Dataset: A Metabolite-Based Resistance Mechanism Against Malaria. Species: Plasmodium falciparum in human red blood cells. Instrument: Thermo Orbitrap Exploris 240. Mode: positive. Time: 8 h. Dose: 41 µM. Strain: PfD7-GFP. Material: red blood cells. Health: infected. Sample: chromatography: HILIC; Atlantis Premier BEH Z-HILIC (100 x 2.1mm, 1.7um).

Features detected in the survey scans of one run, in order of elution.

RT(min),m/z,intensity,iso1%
12.59,274.1030,1.3e5,-
12.59,191.0659,7.7e4,-
12.65,891.0583,1.0e5,-
12.65,891.1767,9.1e4,-
12.65,759.3011,5.8e4,-
12.68,276.1185,3.5e5,12
12.68,890.4698,1.2e5,-
12.70,797.4225,1.0e5,-
12.70,759.4513,8.9e4,-
12.71,103.1227,7.9e4,-
12.71,843.3865,5.8e4,-
12.73,843.5555,9.6e4,-
12.73,892.9975,9.3e4,-
12.73,483.9360,9.1e4,-
12.73,844.3858,5.5e4,-
12.74,167.0125,4.0e5,-
12.74,840.4425,6.3e4,-
12.76,796.9478,2.0e5,-
12.76,757.4009,9.7e4,-
12.78,891.2350,6.8e4,-
12.78,843.6109,6.4e4,-
12.78,759.5016,6.1e4,-
12.79,890.8229,2.8e5,-
12.79,890.9411,1.8e5,-
12.79,725.4002,1.6e5,87
12.79,213.0900,1.2e5,-
12.79,757.2005,1.2e5,-
12.79,223.6337,8.2e4,-
12.79,889.8218,5.6e4,-
12.81,129.1384,8.1e4,-
12.81,843.4417,6.4e4,-
12.81,851.9716,6.4e4,-
12.81,844.3289,6.1e4,-
12.82,243.1573,1.2e5,-
12.82,263.0869,6.9e4,-
12.82,190.9790,5.7e4,-
12.84,484.2815,8.0e4,-
12.87,615.3491,7.7e4,-
12.88,194.1171,4.3e5,-
12.88,375.3211,2.0e5,19
